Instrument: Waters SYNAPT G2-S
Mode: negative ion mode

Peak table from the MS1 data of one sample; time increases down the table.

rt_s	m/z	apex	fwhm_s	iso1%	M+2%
207	618.823	4.6e2	8	-	-
207	159.894	3.2e2	11	-	-
207	612.814	2.3e2	27	-	-
207	350.883	2.0e2	11	-	-
207	480.848	2.0e2	15	-	-
207	145.931	1.8e2	7	-	-
208	592.872	7.1e2	100	-	-
208	602.857	2.8e2	14	-	-
208	308.890	2.6e2	25	-	-
208	728.771	2.6e2	9	-	-
208	262.892	2.4e2	23	-	-
208	318.952	2.1e2	14	-	-
208	712.837	1.7e2	22	-	-
209	249.964	6.9e2	17	-	-
209	376.881	3.7e2	45	-	-
209	292.986	3.4e2	7	-	-
209	498.826	3.0e2	12	-	-
209	360.973	2.7e2	48	-	-
209	166.924	2.7e2	40	-	-
209	546.830	2.3e2	12	-	-
209	322.857	2.3e2	12	-	-
209	536.878	2.2e2	12	-	-
209	663.801	1.8e2	10	-	-
209	748.786	1.7e2	9	-	-
211	379.921	3.2e2	28	-	-
211	528.819	2.6e2	16	-	-
211	570.893	2.0e2	18	-	-
211	680.797	1.9e2	9	-	-
211	530.791	1.6e2	16	-	-
211	436.876	1.6e2	8	-	-
212	262.927	4.0e2	17	-	-
212	261.889	2.9e2	11	-	-
212	226.966	2.6e2	20	-	-
212	286.844	2.3e2	22	-	-
212	504.864	2.2e2	18	-	-
212	328.903	2.2e2	9	-	-
212	216.944	2.1e2	20	-	-
212	564.874	1.7e2	9	-	-
213	171.012	4.9e2	3	-	-
213	186.939	2.6e2	13	-	-
